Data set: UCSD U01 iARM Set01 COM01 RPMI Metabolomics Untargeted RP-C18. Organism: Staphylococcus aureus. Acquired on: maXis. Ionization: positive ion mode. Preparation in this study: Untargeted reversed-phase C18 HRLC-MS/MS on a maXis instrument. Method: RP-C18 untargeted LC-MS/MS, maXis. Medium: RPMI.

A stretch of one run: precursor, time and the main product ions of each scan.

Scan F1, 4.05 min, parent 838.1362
245.1164:100.0  340.1629:14.1  342.1833:12.7  453.2466:15.1  455.2667:14.0  583.3251:33.2
584.3271:11.5  638.3510:9.9  653.3628:17.1  827.4294:13.6

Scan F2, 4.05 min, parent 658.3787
70.0717:19.8  211.1472:16.5  217.1369:18.1  227.1058:18.5  229.1579:27.3  245.1174:100.0
342.1839:30.1  344.1855:16.5  455.2675:23.7  583.3253:30.9

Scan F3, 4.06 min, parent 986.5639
229.1583:8.1  245.1166:100.0  246.1193:12.1  342.1845:9.3  344.1838:7.0  455.2662:10.2
583.3252:33.3  584.3279:10.6  827.4283:23.7  828.4329:12.5

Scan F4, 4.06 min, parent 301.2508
84.0867:100.0  95.0900:9.3  129.1077:46.3  130.0905:70.5  147.1186:19.7  154.1646:6.5
155.1459:5.1  200.1668:5.1  284.2309:5.4  301.2506:8.1

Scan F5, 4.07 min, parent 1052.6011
245.1164:100.0  246.1198:11.8  342.1831:9.2  355.1634:8.1  373.1738:8.4  455.2678:12.6
583.3238:43.2  584.3285:12.1  827.4294:45.5  828.4329:21.6

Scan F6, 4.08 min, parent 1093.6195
227.1059:18.6  344.1840:100.0  345.1872:16.2  472.2419:8.6  583.3247:27.1  584.3271:9.1
865.4774:7.4  926.4988:45.3  927.5013:20.7  1032.6104:9.3

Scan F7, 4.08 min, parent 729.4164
199.1117:37.7  200.1428:100.0  227.1059:48.9  245.1263:24.6  342.1836:43.1  344.1844:88.2
455.2670:40.2  583.3244:83.1  584.3275:24.6  638.3527:36.0

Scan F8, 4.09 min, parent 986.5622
229.1573:9.2  245.1163:100.0  246.1184:13.4  342.1832:9.9  344.1847:11.1  455.2658:13.7
583.3254:29.6  584.3287:11.6  827.4292:23.1  828.4312:11.3

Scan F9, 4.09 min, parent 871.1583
227.1058:27.0  340.1636:19.7  342.1834:16.3  344.1841:100.0  345.1877:15.7  453.2470:22.2
455.2659:17.8  583.3248:48.1  584.3260:17.9  653.3625:28.9

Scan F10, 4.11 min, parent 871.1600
227.1059:30.5  340.1642:18.9  344.1843:100.0  345.1870:19.0  453.2481:22.3  455.2668:17.6
583.3242:49.0  584.3275:16.5  638.3528:15.5  653.3627:30.2

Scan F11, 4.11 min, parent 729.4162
199.1111:28.8  200.1434:86.1  227.1056:42.0  228.1377:24.8  342.1830:39.3  344.1834:100.0
455.2678:34.0  583.3255:68.8  584.3279:25.3  638.3510:31.4

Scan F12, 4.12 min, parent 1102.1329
227.1063:17.2  344.1843:100.0  345.1868:16.5  472.2415:8.5  583.3254:26.8  584.3286:9.0
865.4786:6.6  926.4999:45.6  927.5018:21.2  1032.6093:7.4

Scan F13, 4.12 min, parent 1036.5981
227.1062:19.0  342.1831:7.9  344.1841:100.0  345.1868:16.4  455.2673:9.6  472.2419:8.1
583.3253:26.7  584.3295:9.1  926.4996:27.0  927.5015:11.2

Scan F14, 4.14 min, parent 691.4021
120.0849:37.2  199.1113:45.3  211.1475:41.2  227.1059:43.6  229.1582:81.7  245.1307:41.5
342.1841:65.7  344.1837:98.0  455.2635:49.4  583.3275:100.0

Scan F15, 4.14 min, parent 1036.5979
199.1116:7.7  227.1064:17.3  344.1839:100.0  345.1874:16.8  455.2668:9.5  472.2397:7.3
583.3246:27.6  584.3281:8.6  926.5006:28.7  927.5002:12.5

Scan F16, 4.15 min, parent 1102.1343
227.1062:17.4  344.1841:100.0  345.1860:14.7  455.2680:7.7  472.2408:8.9  583.3239:28.4
584.3289:9.4  926.4990:38.7  927.5003:20.7  1032.6113:8.1

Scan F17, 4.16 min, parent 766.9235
169.1378:42.7  227.1059:35.3  310.1419:41.7  344.1846:89.1  381.2154:57.2  409.2100:100.0
455.2674:29.2  508.2781:80.2  583.3254:74.3  584.3276:26.2

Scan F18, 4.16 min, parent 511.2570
70.0722:9.6  110.0766:6.2  130.0694:11.8  227.1211:100.0  228.1232:17.2  229.1565:19.0
245.1200:5.5  255.1160:85.8  256.1203:17.8  283.1125:21.3

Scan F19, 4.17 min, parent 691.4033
70.0720:40.0  183.1516:51.4  211.1475:50.0  227.1045:70.3  229.1577:100.0  244.1326:38.4
245.1189:58.3  344.1857:77.9  363.2069:40.0  583.3271:72.5

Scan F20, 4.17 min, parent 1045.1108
227.1062:17.9  245.1157:43.8  344.1843:100.0  345.1874:16.6  455.2661:12.9  583.3251:41.8
584.3258:14.6  827.4294:14.8  926.4993:30.6  927.5028:14.9

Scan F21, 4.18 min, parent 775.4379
169.1369:37.2  227.1053:28.8  310.1416:29.0  344.1837:91.2  381.2146:45.7  409.2092:100.0
455.2663:26.8  508.2769:84.4  583.3238:69.7  607.3443:27.9

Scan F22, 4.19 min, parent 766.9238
169.1378:39.7  227.1060:40.2  310.1435:37.5  344.1842:80.4  381.2146:55.9  409.2097:100.0
455.2681:25.8  508.2771:69.0  583.3255:69.4  584.3284:25.5

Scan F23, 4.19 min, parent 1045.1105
227.1061:19.0  245.1171:53.9  344.1845:100.0  345.1881:16.7  455.2668:12.0  583.3257:46.3
584.3312:15.2  827.4307:16.1  926.5000:30.6  927.5009:13.5

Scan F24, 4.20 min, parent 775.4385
169.1380:45.8  229.1582:82.2  245.1183:72.1  296.1075:46.0  324.0989:86.3  344.1848:92.9
381.2168:34.0  409.2118:100.0  508.2800:55.1  583.3256:80.3

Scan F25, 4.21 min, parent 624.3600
229.1577:4.8  477.9901:4.5  540.0066:11.3  558.0168:4.8  622.0297:100.0

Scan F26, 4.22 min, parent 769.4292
227.1066:32.0  229.1584:41.9  245.1178:100.0  342.1833:23.7  344.1833:57.5  409.2094:48.6
455.2675:28.1  508.2773:40.5  583.3246:72.2  584.3270:23.0

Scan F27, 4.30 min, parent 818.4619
183.1528:16.7  199.1113:16.0  227.1073:43.4  229.1564:36.4  245.1206:15.2  310.2152:17.1
344.1836:100.0  455.2658:17.2  583.3264:31.6  710.4255:26.0

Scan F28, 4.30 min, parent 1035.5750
229.1577:15.9  245.1164:100.0  344.1834:35.8  455.2686:15.6  583.3257:52.5  584.3274:21.3
638.3530:21.9  827.4308:37.1  828.4314:17.4  1032.6135:20.6

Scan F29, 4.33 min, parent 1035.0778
229.1575:21.2  230.1198:13.5  245.1161:100.0  344.1850:51.1  583.3231:58.7  584.3242:17.8
638.3489:19.1  827.4299:32.1  828.4322:20.7  1032.6073:15.0

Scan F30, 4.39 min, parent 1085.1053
227.1062:20.4  344.1838:100.0  345.1858:16.3  583.3244:41.8  584.3256:14.0  638.3513:21.7
926.4973:36.9  927.5031:18.7  1032.6167:19.1  1083.5497:13.6

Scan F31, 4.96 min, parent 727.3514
183.1526:31.3  211.1478:47.5  229.1583:13.5  307.0852:7.9  326.2101:25.0  374.1611:100.0
375.1676:25.9  402.1572:39.3  403.1627:10.5  499.2106:10.7

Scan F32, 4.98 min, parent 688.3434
116.0765:11.2  183.1521:44.6  211.1478:56.3  229.1583:14.0  268.0762:23.2  326.2113:22.4
335.1523:100.0  336.1540:12.8  363.1470:47.6  364.1512:13.3

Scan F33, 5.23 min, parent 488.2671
74.0674:7.8  107.0906:18.1  119.0901:100.0  120.0929:18.2  129.0569:5.4  135.0842:48.4
229.1599:7.3  282.1426:5.6

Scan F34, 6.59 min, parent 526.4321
89.0649:63.1  90.0724:5.0  107.0752:6.2  133.0904:100.0  134.0893:6.9  177.1151:30.8
178.1197:7.1  221.1454:5.8  229.1583:6.1  327.2025:54.6

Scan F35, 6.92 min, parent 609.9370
117.0949:100.0  175.1378:39.6  176.1426:33.7  233.1790:49.1

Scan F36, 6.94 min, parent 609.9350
117.0966:35.5  175.1366:100.0

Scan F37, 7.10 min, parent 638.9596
117.0970:100.0  175.1351:72.4  233.1841:21.5

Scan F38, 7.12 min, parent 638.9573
59.0575:36.8  117.0960:100.0  175.1390:44.7  233.1768:25.3  313.1961:26.3  447.2928:30.3

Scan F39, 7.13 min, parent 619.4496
331.9546:9.2  393.9723:20.4  413.9783:15.8  415.9727:12.2  455.9858:18.1  475.9936:22.5
477.9896:39.4  540.0057:100.0  541.0085:11.3  558.0169:34.3

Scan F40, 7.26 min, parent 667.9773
117.0958:100.0  175.1358:82.2  176.1418:17.4  186.1272:26.5  212.1045:16.1  229.1577:20.8
233.1780:55.5

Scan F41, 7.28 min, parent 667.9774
117.0969:33.9  157.1107:20.0  175.1373:100.0  233.1770:33.0  331.2151:14.6  371.2398:15.7
505.3301:22.9

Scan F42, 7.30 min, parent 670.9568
117.0971:13.1  175.1380:9.4  229.1584:4.3  244.1348:3.4  313.2000:4.5  389.2505:5.8
505.3320:3.5  563.3738:4.6  669.4381:4.3  670.9604:100.0

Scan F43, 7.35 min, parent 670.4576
117.0976:7.7  175.1363:8.1  667.4639:10.0  667.7878:5.2  670.4554:100.0

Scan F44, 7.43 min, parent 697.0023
81.0358:18.8  117.0951:100.0  118.0984:14.0  175.1368:73.2  233.1790:36.3  234.1807:16.5
291.2161:23.7  313.2033:21.4  487.3295:13.8

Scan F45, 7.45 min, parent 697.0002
115.0800:14.0  117.0959:100.0  175.1376:87.7  233.1750:26.6  291.2181:23.3  389.2566:14.2

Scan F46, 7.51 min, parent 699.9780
117.0951:9.5  175.1369:6.6  389.2506:4.7  429.2837:5.8  698.4705:58.7  699.9780:100.0

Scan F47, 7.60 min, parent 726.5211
99.0862:17.0  115.0772:16.2  117.0956:100.0  175.1366:84.7  215.1447:22.9  233.1738:45.4
291.2206:22.7  331.2118:17.9  429.2956:18.3  487.3210:25.6

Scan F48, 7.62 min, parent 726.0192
59.0575:18.8  101.1021:17.1  115.0799:16.8  117.0947:100.0  175.1374:77.6  186.1276:18.3
233.1788:62.0  313.2040:28.9  389.2437:27.9  505.3344:17.8

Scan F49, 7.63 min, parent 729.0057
117.0961:8.5  175.1373:8.3  186.1267:2.9  233.1764:6.2  291.2262:2.0  313.2016:3.6
505.3395:2.4  679.4550:2.0  727.4845:4.6  729.0002:100.0

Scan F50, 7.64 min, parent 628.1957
223.0670:54.4  225.0465:25.4  285.0121:40.3  299.0643:49.0  300.0653:14.7  355.0718:100.0
356.0724:39.0  357.0692:16.6  359.0305:24.4  371.1034:21.8

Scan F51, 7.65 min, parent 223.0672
151.0296:11.7  191.0042:28.0  198.9958:9.7  207.0371:67.7  209.0158:100.0  211.0080:9.6

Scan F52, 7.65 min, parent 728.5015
115.0806:1.8  117.0958:8.2  157.1082:2.0  175.1358:5.7  186.1269:1.8  233.1781:3.4
331.2095:1.7  389.2523:3.4  621.4156:1.7  728.4991:100.0

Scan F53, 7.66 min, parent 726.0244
117.0948:100.0  118.0941:18.2  175.1357:83.4  186.1293:22.0  233.1752:50.4  234.1809:17.3
291.2209:17.3  313.1993:18.6  487.3223:22.0  679.4584:29.1

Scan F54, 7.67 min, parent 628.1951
223.0666:63.8  225.0463:30.4  285.0125:49.5  299.0639:53.5  300.0645:17.5  355.0719:100.0
356.0719:41.2  357.0704:21.7  359.0299:25.1  371.1005:17.3

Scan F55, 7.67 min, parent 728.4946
115.0787:2.1  117.0941:6.3  175.1358:5.7  186.1290:3.0  233.1767:3.5  389.2532:5.3
445.2761:2.3  447.2910:2.7  679.4592:2.2  728.4987:100.0

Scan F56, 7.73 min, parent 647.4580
147.1198:8.9  244.1328:4.3  291.1180:4.6  347.1796:11.9  348.1818:3.5  441.2899:18.2
442.2943:5.8  591.4122:5.7  647.4601:100.0

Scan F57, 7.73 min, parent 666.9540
87.0498:100.0  175.1382:18.9  647.4293:25.2

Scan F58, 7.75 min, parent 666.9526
87.0504:100.0  117.0938:18.3  175.1386:13.6  212.1052:17.8  229.1595:14.8  591.3652:12.8
646.4232:23.3  646.9263:12.5  647.4268:12.4  663.4828:12.4

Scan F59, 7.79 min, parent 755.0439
115.0810:18.2  117.0952:100.0  175.1373:76.4  233.1786:34.1  291.2173:14.5  429.2883:11.8
545.3704:11.9  710.3903:30.9  711.3795:64.5  712.3923:23.3

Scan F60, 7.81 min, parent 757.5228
117.0945:8.3  175.1377:10.0  186.1273:3.2  233.1772:4.1  291.2173:2.2  313.2035:2.8
344.1855:1.7  389.2516:2.5  737.5039:2.0  757.5206:100.0

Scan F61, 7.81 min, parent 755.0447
117.0956:100.0  175.1354:44.5  186.1267:19.7  233.1793:24.3  344.1808:14.7  371.2405:15.4
621.4185:13.1  710.3840:27.8  711.3768:60.4  712.3714:32.3

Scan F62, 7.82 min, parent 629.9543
157.1297:19.1  223.0670:81.1  225.0454:20.7  285.0103:56.6  299.0640:58.4  355.0715:100.0
356.0704:28.4  357.0713:24.9  359.0305:29.1  371.1064:25.6

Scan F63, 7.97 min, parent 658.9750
157.1260:100.0  215.1662:43.5  233.1776:28.3  245.1205:32.9

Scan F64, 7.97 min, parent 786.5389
117.0954:10.5  157.1067:2.4  175.1377:8.8  186.1270:4.0  233.1777:7.6  291.2219:1.7
371.2471:1.7  429.2875:1.7  505.3333:1.6  786.5436:100.0

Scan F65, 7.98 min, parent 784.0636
115.0793:11.9  117.0960:100.0  157.1270:14.9  175.1366:65.9  186.1279:36.9  233.1758:40.9
255.1576:11.6  291.2200:20.8  313.2010:11.6  429.2919:13.2

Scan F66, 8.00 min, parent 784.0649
117.0956:100.0  175.1363:86.5  186.1271:31.8  233.1794:69.8  291.2231:20.6  313.1991:17.3
331.2070:19.2  389.2507:30.2  447.2980:21.8  545.3838:16.4

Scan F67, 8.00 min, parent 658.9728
157.1270:100.0  245.1157:53.6

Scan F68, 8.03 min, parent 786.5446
115.0823:2.4  117.0958:12.7  118.0983:2.5  175.1384:7.2  186.1288:5.3  233.1763:4.5
313.1981:2.3  389.2509:2.7  429.2818:2.6  786.5423:100.0

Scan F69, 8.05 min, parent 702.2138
223.0668:46.7  225.0448:17.6  285.0123:28.6  299.0645:50.4  355.0718:100.0  356.0721:30.7
357.0695:19.8  359.0294:34.8  371.1025:28.6  429.0897:22.5

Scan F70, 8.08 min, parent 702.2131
223.0672:49.2  225.0466:22.4  285.0118:36.1  299.0640:62.3  355.0719:100.0  356.0730:38.4
357.0694:17.9  359.0305:43.8  371.1036:25.9  429.0921:21.1

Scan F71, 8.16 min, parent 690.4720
157.1251:8.2  215.1628:2.8  273.2076:2.9  686.8010:6.6  687.1401:14.1  687.4692:17.7
690.4725:100.0

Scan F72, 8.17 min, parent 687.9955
157.1282:100.0  175.1330:40.8  215.1671:48.5  331.2169:54.1  355.0700:50.5  686.4451:58.7

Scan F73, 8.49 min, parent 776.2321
223.0677:37.8  285.0129:22.4  299.0649:45.8  355.0722:100.0  356.0720:30.4  357.0700:20.9
359.0301:34.1  360.0299:12.7  371.1047:29.7  429.0908:19.9

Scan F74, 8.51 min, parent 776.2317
223.0669:32.5  225.0473:14.5  285.0112:24.3  299.0643:52.2  355.0719:100.0  356.0727:31.0
357.0705:22.1  359.0302:38.3  371.1035:26.8  429.0889:17.5

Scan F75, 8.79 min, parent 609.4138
117.0970:7.9  157.1094:4.7  186.1283:6.6  409.2672:5.0  609.4120:100.0

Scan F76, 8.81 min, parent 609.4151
87.0499:4.5  117.0939:11.8  175.1372:6.4  313.1989:4.6  563.3841:4.1  609.4123:100.0

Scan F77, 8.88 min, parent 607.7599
117.0954:80.6  175.1392:58.2  186.1288:39.3  233.1814:50.5  389.2597:53.6  437.1924:38.8
605.4199:100.0

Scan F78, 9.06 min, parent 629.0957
81.0361:4.2  117.0944:9.0  175.1376:8.5  223.0662:6.5  233.1743:4.6  299.0638:3.9
313.2011:4.5  331.2087:4.7  355.0721:14.4  629.0975:100.0

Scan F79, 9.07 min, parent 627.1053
175.1365:25.2  223.0678:18.5  299.0618:21.7  313.2011:19.6  355.0727:31.7  356.0726:17.5
623.0308:22.1  624.0312:100.0  625.0377:22.9  625.5357:20.0

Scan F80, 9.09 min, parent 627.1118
117.0960:60.0  175.1337:39.5  186.1294:36.1  299.0616:21.5  355.0697:42.4  438.3080:20.9
542.0078:21.2  603.4088:27.5  624.0367:100.0

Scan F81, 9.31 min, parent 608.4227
605.4246:3.8  608.4210:100.0

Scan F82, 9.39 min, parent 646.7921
117.0930:66.7  175.1386:100.0  233.1692:48.8  244.1637:42.3  389.2538:68.2  608.4231:49.2

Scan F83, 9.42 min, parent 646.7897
117.0953:89.7  175.1337:100.0  233.1735:37.1  244.1677:25.5  313.2025:33.4  429.2817:46.4
438.2998:25.2

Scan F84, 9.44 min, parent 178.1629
134.1001:8.2  135.1077:7.6  136.1155:4.1  148.1172:20.1  149.1242:100.0  150.1270:5.0
162.1322:5.7  178.1616:45.3

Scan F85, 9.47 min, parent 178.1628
134.1003:5.4  135.1102:6.2  148.1162:10.5  149.1236:100.0  150.1276:5.5  178.1635:39.3

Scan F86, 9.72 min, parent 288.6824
70.0731:11.0  110.0758:100.0  116.0753:14.4  124.0909:50.5  148.0912:23.7  165.1170:19.6
166.1021:8.8  178.1385:40.4  223.1578:38.9  251.1545:11.3

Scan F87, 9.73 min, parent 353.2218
124.0907:17.4  148.0907:50.5  149.0872:4.7  230.1433:100.0  231.1443:18.7
